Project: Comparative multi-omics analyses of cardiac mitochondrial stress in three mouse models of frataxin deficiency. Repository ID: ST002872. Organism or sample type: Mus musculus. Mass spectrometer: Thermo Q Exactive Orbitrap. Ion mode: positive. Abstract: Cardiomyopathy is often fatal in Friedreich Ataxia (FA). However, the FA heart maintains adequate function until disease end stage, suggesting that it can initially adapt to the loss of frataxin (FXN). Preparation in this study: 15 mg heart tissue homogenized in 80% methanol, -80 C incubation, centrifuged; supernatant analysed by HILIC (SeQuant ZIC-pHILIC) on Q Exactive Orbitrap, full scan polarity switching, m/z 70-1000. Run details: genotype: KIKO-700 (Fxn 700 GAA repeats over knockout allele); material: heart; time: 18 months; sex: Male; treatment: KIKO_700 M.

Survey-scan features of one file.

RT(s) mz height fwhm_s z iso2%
5 139.988 3.9e4 53 - -
9 181.015 1.0e5 87 - -
25 217.104 3.2e4 28 - -
38 152.022 4.5e4 91 - -
41 362.900 2.7e4 67 - -
41 233.971 2.5e4 83 - -
43 173.079 3.1e4 77 - -
43 308.280 2.6e4 57 - -
43 120.966 2.6e4 29 - -
45 186.996 1.8e5 24 - -
57 202.969 2.8e4 88 - -
63 433.005 3.1e4 92 - -
65 215.125 2.6e4 63 - -
70 114.063 4.4e4 8 - -
73 190.020 2.8e4 101 - -
94 393.298 6.1e4 89 - -
98 165.926 4.7e4 72 - -
101 223.884 2.6e4 53 - -
106 721.507 6.9e4 7 1 -
107 680.481 1.8e5 6 1 -
107 663.454 1.3e5 6 1 -
107 708.513 1.2e5 5 1 -
107 884.545 9.5e4 8 1 25
107 385.274 7.4e4 8 - -
107 836.545 7.3e4 15 1 -
107 766.560 5.1e4 6 - -
107 337.274 4.7e4 8 - -
107 114.063 3.8e4 9 - -
109 654.332 1.8e5 11 1 -
109 906.673 1.5e5 9 1 14
109 462.354 9.6e4 9 2 -
109 695.359 5.6e4 6 - -
109 628.195 4.7e4 9 1 48
109 964.716 4.5e4 8 1 -
109 702.214 3.3e4 6 - -
109 637.305 3.0e4 9 - -
110 848.631 2.8e5 10 1 12
110 491.374 7.2e4 9 - -
110 610.185 6.9e4 13 1 43
110 684.203 6.3e4 16 1 -
110 682.364 5.0e4 11 1 -
110 371.102 3.0e4 9 - -
110 463.131 2.5e4 5 - -
111 790.590 3.2e5 10 1 12
111 542.390 1.3e5 10 1 -
111 747.593 1.2e5 9 1 -
111 536.166 8.8e4 13 1 -
111 554.177 7.1e4 10 1 -
111 764.520 5.3e4 8 - -
111 381.298 4.4e4 10 - -
111 537.536 4.0e4 9 - -
111 576.411 3.7e4 9 - -
111 261.121 3.5e4 5 - -
111 614.448 3.1e4 8 - -
111 598.453 2.8e4 8 - -
112 770.668 3.3e5 9 1 15
112 434.313 2.8e5 14 1 -
112 830.570 2.8e5 10 1 23
112 783.664 1.5e5 9 1 -
112 782.570 9.9e4 8 1 -
112 414.215 7.1e4 11 - -
112 426.305 6.4e4 11 - -
112 669.422 6.3e4 8 - -
112 556.406 5.8e4 10 - -
112 647.409 4.9e4 10 - -
112 625.397 4.4e4 6 - -
112 600.432 4.2e4 9 - -
112 532.385 4.0e4 9 - -
112 788.519 3.7e4 5 - -
112 480.157 3.5e4 10 - -
112 796.571 2.9e4 10 - -
112 746.596 2.7e4 5 - -
114 768.539 3.4e5 10 1 11
114 742.637 2.8e5 9 1 -
114 482.369 2.7e5 11 1 -
114 540.411 1.7e5 10 1 -
114 445.247 9.0e4 12 - -
114 769.672 7.6e4 9 - -
114 528.411 7.4e4 16 - -
114 904.592 7.0e4 9 - -
114 741.641 6.5e4 9 - -
114 409.281 6.2e4 9 - -
114 838.559 6.1e4 11 1 -
114 804.554 5.8e4 10 1 -
114 325.201 5.3e4 10 - -
114 544.406 5.1e4 11 - -
114 621.419 5.0e4 9 - -
114 758.570 4.5e4 9 - -
114 773.494 4.1e4 6 1 -
114 470.333 4.0e4 10 - -
114 691.437 4.0e4 6 2 -
114 359.316 3.9e4 6 - -
114 714.606 3.9e4 5 - -
114 450.270 3.5e4 9 - -
114 514.360 3.5e4 6 - -
114 172.116 3.4e4 10 - -
114 420.223 3.1e4 7 - -
114 565.567 2.9e4 9 - -
115 424.327 2.6e5 12 1 -
115 398.242 2.5e5 11 - -
115 498.364 2.1e5 11 1 -
115 563.377 1.9e5 10 1 -
115 521.310 1.8e5 10 1 -
115 483.353 1.3e5 11 - -
115 449.349 1.0e5 16 - -
115 484.348 1.0e5 11 - -
115 392.254 7.7e4 12 - -
115 327.101 7.1e4 15 - -
115 589.353 6.7e4 10 - -
115 594.308 6.6e4 9 - -
115 301.216 6.4e4 6 - -
115 579.351 5.5e4 9 - -
115 751.512 5.2e4 9 1 -
115 713.449 4.9e4 8 - -
115 368.264 4.9e4 5 - -
116 387.193 3.5e5 11 1 -
116 311.126 3.2e5 16 1 -
116 366.285 1.4e5 19 - -
116 404.220 1.2e5 12 - -
116 599.264 1.1e5 10 - -
116 486.364 9.6e4 14 - -
116 437.194 7.6e4 19 - -
116 287.149 6.8e4 11 - -
116 703.575 6.5e4 7 - -
116 119.086 5.3e4 15 - -
116 567.371 4.3e4 5 - -
116 284.187 3.9e4 11 - -
116 309.131 3.8e4 9 - -
116 390.213 3.5e4 7 - -
116 442.379 3.2e4 6 - -
117 404.207 3.0e5 12 1 -
117 387.180 2.5e5 14 - -
117 584.397 1.2e5 9 - -
117 571.688 8.8e4 12 - -
117 472.349 4.8e4 12 - -
117 281.139 4.5e4 10 - -
117 334.202 4.3e4 12 - -
117 190.108 4.1e4 12 - -
117 412.291 4.1e4 7 - -
117 572.357 4.0e4 11 - -
119 352.153 2.6e5 14 1 -
119 463.267 2.2e5 11 1 -
119 506.339 1.8e5 11 - -
119 782.475 1.6e5 15 2 -
119 542.672 1.1e5 12 3 -
119 445.234 1.1e5 14 - -
119 804.489 1.0e5 12 2 -
119 586.363 7.3e4 12 - -
119 195.138 6.8e4 10 - -
119 351.002 6.0e4 7 - -
119 483.636 4.6e4 6 - -
119 308.280 3.8e4 10 - -
119 572.327 3.7e4 6 - -
120 308.243 1.8e5 14 1 -
120 470.369 1.6e5 16 1 -
120 527.661 1.4e5 14 3 -
120 291.217 1.4e5 10 - -
120 405.225 1.3e5 15 - -
120 428.322 1.2e5 12 - -
120 826.499 7.6e4 14 2 -
120 310.223 6.7e4 14 - -
120 293.196 6.5e4 9 - -
120 230.175 5.1e4 11 - -
120 531.325 4.1e4 6 - -
121 760.462 3.1e5 11 2 -
121 465.286 2.4e5 16 2 -
121 306.264 1.8e5 12 - -
121 487.299 1.4e5 19 2 -
121 498.310 8.5e4 15 3 -
121 557.013 8.4e4 14 3 -
121 328.158 7.9e4 10 - -
121 329.193 7.8e4 11 - -
121 509.312 7.5e4 16 - -
121 388.184 7.2e4 11 - -
121 572.022 6.3e4 14 - -
121 171.138 5.8e4 15 - -
121 354.249 4.3e4 9 - -
121 286.238 3.9e4 7 - -
121 666.428 3.7e4 10 - -
121 586.698 3.3e4 10 - -
121 72.265 3.2e4 8 - -
122 412.327 2.9e5 14 1 -
122 542.337 1.3e5 15 - -
122 512.986 1.2e5 16 3 -
122 458.332 1.0e5 12 - -
122 244.227 7.4e4 11 - -
122 607.875 6.2e4 16 - -
122 83.063 5.8e4 28 - -
122 467.302 5.5e4 15 - -
122 316.212 4.9e4 9 - -
122 396.105 4.9e4 12 - -
122 391.257 4.6e4 10 - -
122 83.063 4.3e4 37 - -
122 912.539 4.1e4 15 - -
122 313.199 3.9e4 10 - -
124 401.262 1.3e5 15 - -
124 423.275 7.6e4 18 - -
124 250.201 6.6e4 11 - -
124 445.289 5.3e4 18 - -
124 260.222 4.3e4 13 - -
125 233.175 2.1e5 13 - -
125 563.347 1.5e5 20 - -
125 249.133 1.3e5 10 - -
125 266.160 9.6e4 9 - -
125 384.270 7.6e4 14 - -
125 456.405 5.4e4 20 - -
126 354.285 3.3e5 13 1 -
126 249.170 2.1e5 9 - -
126 443.775 1.7e5 16 2 -
126 173.081 1.6e5 11 - -
126 266.196 1.4e5 10 - -
126 228.196 1.3e5 14 - -
126 534.349 1.2e5 14 - -
126 466.176 1.0e5 14 - -
126 235.154 9.6e4 15 - -
126 416.249 9.3e4 10 - -
126 578.375 9.1e4 14 - -
126 383.264 9.1e4 13 - -
126 370.280 8.3e4 13 - -
126 347.183 8.1e4 10 - -
126 294.228 6.9e4 17 - -
126 414.307 6.5e4 10 - -
126 622.401 6.1e4 14 - -
126 330.174 4.8e4 9 - -
126 295.212 4.7e4 10 - -
126 430.301 4.7e4 10 - -
126 214.180 4.6e4 11 - -
126 302.233 4.0e4 6 - -
126 285.146 4.0e4 6 - -
126 242.175 3.7e4 8 - -
126 164.082 3.5e4 9 - -
126 195.088 3.4e4 184 - -
126 550.629 3.3e4 14 - -
127 780.460 3.3e5 16 1 -
127 377.234 2.9e5 16 2 -
127 696.438 2.6e5 16 1 -
127 824.486 2.0e5 19 1 -
127 428.374 1.6e5 20 1 -
127 400.291 1.6e5 13 - -
127 490.323 1.6e5 13 1 -
127 207.159 1.5e5 10 - -
127 372.223 1.4e5 10 - -
127 740.465 1.4e5 15 1 -
127 446.297 1.3e5 13 - -
127 379.249 1.2e5 16 2 -
127 241.105 1.1e5 8 - -
127 868.512 9.3e4 19 - -
127 405.246 8.0e4 9 - -
127 289.141 7.7e4 10 - -
127 697.362 7.6e4 15 - -
127 386.275 7.4e4 10 - -
127 224.186 7.4e4 6 - -
127 585.862 6.6e4 18 - -
127 240.181 6.5e4 14 - -
127 264.181 6.4e4 10 - -
127 271.152 6.3e4 11 - -
127 312.238 6.2e4 8 - -
127 356.264 6.1e4 11 - -
127 741.390 6.1e4 11 - -
127 252.181 5.6e4 10 - -
127 155.070 5.5e4 6 - -
127 784.490 5.5e4 18 - -
127 355.221 5.2e4 11 - -
127 231.159 5.0e4 6 - -
127 468.318 4.3e4 11 - -
127 444.318 3.6e4 10 - -
127 167.049 3.5e4 13 - -
129 328.197 1.7e5 8 - -
129 175.133 1.3e5 10 - -
129 272.134 7.4e4 8 - -
129 357.236 6.8e4 13 - -
129 211.133 5.9e4 11 - -
129 610.391 5.8e4 14 - -
129 401.764 5.1e4 14 - -
129 202.144 4.9e4 9 - -
129 76.933 3.5e4 9 - -
129 423.777 3.5e4 9 - -
129 262.165 3.3e4 8 - -
130 496.305 2.9e5 19 1 -
130 402.270 9.9e4 15 - -
130 569.315 7.5e4 14 - -
130 538.387 6.0e4 18 - -
130 267.144 5.4e4 5 - -
130 261.133 3.5e4 10 - -
130 272.186 3.3e4 36 - -
131 191.128 2.0e5 9 - -
131 284.171 1.5e5 9 - -
131 312.202 3.9e4 9 - -
132 474.292 1.8e5 22 - -
132 325.222 1.7e5 10 - -
132 232.191 1.4e5 10 - -
132 208.155 1.4e5 8 - -
132 223.118 1.4e5 8 - -
132 240.144 1.3e5 8 - -
132 342.249 1.2e5 13 - -
132 347.204 1.1e5 10 - -
132 237.170 8.7e4 9 - -
132 335.218 5.9e4 13 - -
132 246.170 4.7e4 18 - -
132 304.249 4.4e4 8 - -
132 338.200 4.4e4 8 - -
132 244.131 4.1e4 5 - -
132 72.041 4.0e4 11 - -
132 107.070 3.9e4 9 - -
132 229.144 3.5e4 5 - -
132 452.780 3.5e4 15 - -
134 609.389 2.2e5 15 - -
134 565.284 1.7e5 15 1 -
134 481.263 1.6e5 12 - -
134 609.310 1.4e5 17 1 -
134 653.336 1.2e5 14 - -
134 190.123 1.2e5 13 - -
134 525.289 1.0e5 14 - -
134 497.236 9.1e4 10 - -
134 232.118 7.9e4 9 - -
134 270.191 7.4e4 18 - -
134 410.275 7.0e4 10 - -
134 504.338 6.3e4 10 - -
134 541.263 6.1e4 13 - -
134 632.386 5.8e4 13 - -
134 588.359 5.4e4 14 - -
134 581.258 5.1e4 9 - -
134 585.289 5.0e4 8 - -
134 298.223 4.9e4 9 - -
134 676.412 4.4e4 11 - -
134 548.364 4.3e4 9 - -
134 522.261 4.3e4 10 - -
134 625.284 4.2e4 14 - -
134 228.160 3.9e4 9 - -
134 162.076 3.9e4 12 - -
135 496.806 1.4e5 20 - -
135 358.244 1.3e5 12 - -
135 398.327 4.9e4 16 - -
135 510.356 4.7e4 14 - -
135 196.170 4.6e4 10 - -
135 254.160 3.1e4 6 - -
136 546.354 1.4e5 19 1 -
136 474.793 8.9e4 19 - -
136 452.278 8.5e4 18 - -
136 258.170 8.3e4 12 - -
136 268.176 8.0e4 10 - -
136 226.165 6.6e4 9 - -
136 313.181 5.3e4 10 - -
136 357.200 4.5e4 9 - -
136 400.342 3.0e4 12 - -
136 279.126 2.5e4 5 - -
138 179.092 7.6e4 9 - -
138 246.153 7.3e4 10 - -
138 218.139 6.9e4 9 - -
138 196.118 6.8e4 9 - -
138 153.077 3.7e4 182 - -
138 498.346 3.6e4 17 - -
138 226.180 3.1e4 10 - -
139 437.236 2.0e5 13 1 -
139 521.258 1.6e5 14 - -
139 453.210 1.1e5 12 - -
139 544.333 8.2e4 13 - -
139 415.254 8.1e4 10 - -
139 455.249 4.5e4 10 - -
139 180.138 4.1e4 13 - -
139 224.149 3.9e4 6 - -
139 297.191 3.4e4 8 - -
139 162.128 3.4e4 9 - -
140 371.228 2.2e5 10 1 -
140 416.286 1.7e5 10 - -
140 477.231 1.5e5 12 1 -
140 238.201 1.5e5 9 - -
140 117.091 1.2e5 20 - -
140 314.217 1.2e5 9 - -
140 500.307 1.0e5 12 - -
140 460.312 9.6e4 14 - -
140 223.154 8.9e4 10 - -
140 396.311 7.6e4 17 - -
140 114.070 4.1e4 14 - -
140 166.123 4.0e4 21 - -
141 393.210 3.1e5 9 1 -
141 230.248 2.1e5 14 1 -
141 497.344 1.9e5 21 - -
141 409.184 1.5e5 9 - -
141 135.102 7.1e4 10 - -
141 352.233 6.5e4 12 - -
141 192.138 6.1e4 36 - -
141 158.118 5.6e4 26 - -
141 290.142 3.6e4 7 - -
141 272.259 3.1e4 9 - -
141 140.107 2.8e4 38 - -
143 372.259 3.1e5 9 1 -
143 365.158 1.9e5 10 - -
143 433.205 1.3e5 12 - -
143 456.281 1.2e5 10 - -
143 482.325 8.4e4 22 - -
143 411.223 7.5e4 10 - -
143 156.139 7.3e4 25 - -
143 267.180 6.5e4 17 - -
143 126.022 5.7e4 29 - -
143 289.162 5.1e4 13 - -
143 148.112 4.6e4 9 - -
143 506.318 4.6e4 10 - -
143 214.144 4.1e4 19 - -
143 182.154 3.7e4 13 - -
